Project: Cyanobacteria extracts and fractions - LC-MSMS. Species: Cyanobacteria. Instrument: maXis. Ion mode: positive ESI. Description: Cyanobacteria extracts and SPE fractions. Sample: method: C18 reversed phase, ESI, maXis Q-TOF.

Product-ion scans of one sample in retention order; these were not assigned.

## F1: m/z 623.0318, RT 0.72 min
331.944	10
393.963	17
413.970	12
415.966	11
455.984	18
475.990	20
477.985	32
540.004	87
558.015	25
623.032	100

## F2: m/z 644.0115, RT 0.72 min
540.009	5
582.020	6
583.019	4
602.023	53
603.024	5
622.022	8
644.012	100

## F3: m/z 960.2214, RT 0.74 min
339.181	54
339.278	5
340.191	10
341.198	25
342.203	6
357.193	9
622.033	4
644.010	100
645.019	18
824.745	6

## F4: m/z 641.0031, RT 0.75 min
477.923	5
540.000	6
602.023	100
603.019	11
622.025	7
641.012	16

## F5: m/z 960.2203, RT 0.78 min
339.183	58
340.185	16
341.199	19
342.201	7
343.216	6
357.199	12
622.024	9
644.011	100
645.013	17
646.027	4

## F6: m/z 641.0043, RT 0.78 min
339.186	12
582.008	18
602.023	100
603.029	29
622.023	23

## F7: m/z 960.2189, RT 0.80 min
339.184	46
340.187	13
341.199	29
342.209	5
343.217	3
357.197	6
622.029	9
644.012	100
645.012	17
646.003	5

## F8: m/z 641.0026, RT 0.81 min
325.205	9
332.943	8
582.016	8
602.026	100
603.021	18
604.032	7
622.026	23
641.004	19

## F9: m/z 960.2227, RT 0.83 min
339.181	64
340.189	10
341.201	22
342.201	7
343.216	7
357.193	12
622.029	11
643.938	4
644.011	100
645.018	14

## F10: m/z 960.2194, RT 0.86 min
339.182	72
340.186	16
341.199	22
342.205	4
343.208	13
357.194	10
622.030	7
644.012	100
645.012	11
646.005	4

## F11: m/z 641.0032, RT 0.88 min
519.994	5
582.005	11
602.023	100
603.021	17
622.028	19
641.005	9

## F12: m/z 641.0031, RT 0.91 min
518.003	10
536.824	8
582.018	10
602.022	100
603.033	11
622.030	22

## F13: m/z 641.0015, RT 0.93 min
297.977	7
328.990	8
455.998	8
478.834	8
582.016	20
602.023	100
603.024	8
622.022	26
640.992	17

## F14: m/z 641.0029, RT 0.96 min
498.839	8
532.829	7
582.017	10
602.023	100
603.027	9
622.027	21
641.008	14

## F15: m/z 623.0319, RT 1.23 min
331.944	11
393.963	17
413.971	12
415.966	12
455.982	15
475.990	18
477.985	33
540.004	84
558.015	27
623.032	100

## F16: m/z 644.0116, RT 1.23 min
158.951	5
582.010	6
602.025	48
603.027	13
622.028	7
644.011	100

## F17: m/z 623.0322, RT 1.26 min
393.963	16
413.971	10
415.965	10
455.982	13
475.989	15
477.986	25
540.004	74
541.006	9
558.015	25
623.032	100

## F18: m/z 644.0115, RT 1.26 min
325.204	5
455.980	6
477.981	5
539.989	6
582.028	7
602.026	44
603.021	7
622.026	5
637.979	6
644.012	100

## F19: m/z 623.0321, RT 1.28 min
331.944	9
393.963	18
413.970	10
415.966	11
455.983	15
475.991	18
477.986	30
540.004	78
558.015	26
623.031	100

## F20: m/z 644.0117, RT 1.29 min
380.864	5
522.882	4
539.998	7
581.966	4
582.014	11
602.022	51
603.020	9
622.031	7
641.005	6
644.012	100

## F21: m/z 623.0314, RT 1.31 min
393.964	18
413.971	11
415.966	10
455.983	16
475.989	18
477.986	31
540.004	85
541.006	10
558.014	25
623.032	100

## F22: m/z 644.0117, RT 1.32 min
518.009	7
541.021	4
562.002	4
582.017	8
602.022	60
603.022	12
604.038	5
617.983	4
622.028	8
644.008	100

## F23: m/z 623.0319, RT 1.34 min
393.963	17
413.970	11
415.966	10
455.983	16
475.991	19
477.986	32
540.005	79
541.006	9
558.016	26
623.032	100

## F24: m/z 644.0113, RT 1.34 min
422.797	3
518.010	5
539.998	3
580.880	3
582.004	4
602.020	44
603.037	4
604.037	3
622.033	6
644.012	100

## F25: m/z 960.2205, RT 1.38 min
339.183	39
340.186	11
341.199	29
343.212	5
357.197	11
358.200	5
622.036	4
644.010	100
645.017	12
646.010	4

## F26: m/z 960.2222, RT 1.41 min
226.932	4
339.183	45
340.186	18
341.200	26
342.198	5
343.214	4
357.193	15
622.031	15
644.009	100
645.007	10

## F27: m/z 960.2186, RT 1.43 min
226.933	3
339.182	49
340.171	4
341.196	22
342.202	5
343.209	5
357.190	3
622.023	8
644.009	100
645.017	13

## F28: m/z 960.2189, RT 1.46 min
339.182	46
340.184	13
341.160	3
341.199	24
342.203	4
357.196	5
622.023	8
623.042	4
644.013	100
645.020	13

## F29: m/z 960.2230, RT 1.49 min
339.183	66
340.190	13
341.197	29
342.208	4
343.211	3
357.197	13
426.864	3
622.045	9
644.011	100
645.018	18

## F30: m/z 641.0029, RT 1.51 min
514.798	5
518.003	5
539.995	8
540.983	6
602.020	100
603.020	11
623.029	5
640.997	11

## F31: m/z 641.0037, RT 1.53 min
325.206	10
455.968	7
518.002	7
538.016	7
599.978	8
602.022	100
603.023	26
622.025	13
640.997	14

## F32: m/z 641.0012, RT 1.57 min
518.006	13
522.831	10
538.005	12
544.839	10
556.361	10
562.004	9
582.011	9
602.025	100
603.022	20
622.033	32

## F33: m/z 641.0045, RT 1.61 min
327.182	7
562.006	9
582.009	7
583.036	8
602.026	100
603.040	14
622.028	16
641.013	21

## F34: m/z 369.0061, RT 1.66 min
58.924	100
187.993	99
238.841	87
306.900	83
355.958	99

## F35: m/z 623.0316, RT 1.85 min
393.963	16
413.971	12
415.965	12
455.983	16
475.989	15
477.985	30
540.004	80
541.006	8
558.015	24
623.031	100

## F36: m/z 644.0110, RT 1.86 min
300.897	5
477.982	4
539.989	4
582.005	7
602.024	42
603.025	8
622.025	8
637.978	4
644.013	100

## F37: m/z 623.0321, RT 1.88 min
331.944	11
393.964	19
413.972	12
415.966	11
455.983	16
475.990	17
477.985	32
540.004	88
558.016	27
623.032	100

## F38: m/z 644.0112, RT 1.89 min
326.218	5
372.826	5
562.008	6
582.024	6
602.023	47
603.022	11
622.015	8
637.965	6
644.011	100

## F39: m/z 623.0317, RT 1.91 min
393.963	17
413.971	12
415.966	10
455.983	17
475.989	18
477.986	32
540.004	81
541.006	9
558.015	27
623.032	100

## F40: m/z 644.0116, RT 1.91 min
329.159	4
536.469	4
582.010	6
602.022	52
603.030	5
617.980	4
622.036	6
637.978	4
644.015	100

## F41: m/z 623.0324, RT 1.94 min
331.944	10
393.964	18
413.971	12
415.965	11
455.982	16
475.990	19
477.985	33
540.004	85
558.016	30
623.032	100

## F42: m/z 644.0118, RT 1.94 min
109.934	5
382.865	5
414.951	9
477.213	6
562.011	8
602.023	47
603.026	12
604.023	6
622.030	11
644.011	100

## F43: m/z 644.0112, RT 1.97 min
329.161	6
437.861	4
507.774	4
538.006	4
540.004	4
562.015	4
602.025	41
603.036	5
622.038	8
644.011	100

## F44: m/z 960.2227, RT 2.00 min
339.183	61
340.190	17
341.203	17
343.219	3
357.197	12
476.842	4
492.888	4
622.031	12
644.013	100
645.020	19

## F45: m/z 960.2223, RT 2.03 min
339.183	51
340.188	9
341.198	30
342.206	6
357.197	10
622.022	5
644.010	100
645.019	11
646.020	6

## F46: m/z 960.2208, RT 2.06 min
339.031	4
339.183	65
340.185	10
341.199	25
342.198	5
357.195	7
358.195	5
622.028	12
644.011	100
645.018	21

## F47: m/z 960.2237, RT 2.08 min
339.182	48
340.187	7
341.196	23
357.195	13
622.015	5
644.011	100
645.015	6

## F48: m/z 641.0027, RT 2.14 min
448.508	11
527.289	10
540.008	11
602.023	100
622.028	24
640.997	31

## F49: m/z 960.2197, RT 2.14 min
339.183	68
340.186	11
341.204	20
342.205	3
357.196	14
622.029	5
638.813	3
644.010	100
645.019	19

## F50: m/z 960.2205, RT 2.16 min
339.186	58
340.186	24
341.200	30
342.206	5
343.215	5
357.196	17
622.034	9
644.012	100
645.024	16
646.030	6

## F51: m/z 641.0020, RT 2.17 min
602.024	100
603.026	30

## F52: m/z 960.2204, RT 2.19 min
140.043	3
339.184	44
340.185	10
341.201	20
342.201	7
357.194	9
358.198	3
622.033	5
644.009	100
645.015	19

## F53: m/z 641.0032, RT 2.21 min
327.211	7
394.928	6
519.008	10
540.005	7
602.021	100
603.017	14
621.985	10
622.025	20
623.032	6
641.008	12

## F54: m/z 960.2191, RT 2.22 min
339.183	45
340.189	12
341.196	20
342.208	4
357.193	8
644.011	100
645.011	15

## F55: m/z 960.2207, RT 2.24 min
226.934	6
339.184	55
340.190	20
341.197	23
342.205	5
343.214	9
357.194	11
622.026	7
644.012	100
645.015	13

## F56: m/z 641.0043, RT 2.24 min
325.193	8
406.454	8
434.861	8
468.894	8
482.788	8
602.018	100
603.025	25
622.034	19

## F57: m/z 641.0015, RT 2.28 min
482.787	11
602.017	100
603.022	20
622.029	24
640.995	21

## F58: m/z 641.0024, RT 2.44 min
288.906	9
325.203	8
354.882	8
413.181	7
539.997	13
570.050	8
602.021	100
603.019	12
622.024	31
641.012	12

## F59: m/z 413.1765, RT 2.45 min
105.039	1
248.089	17
249.093	4
292.085	1
293.122	1
395.167	1
396.165	1
413.176	100

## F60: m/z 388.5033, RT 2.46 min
105.004	56
105.042	10
115.931	6
148.055	14
226.106	100
229.071	6
233.001	5
298.978	5
299.973	7
332.852	5
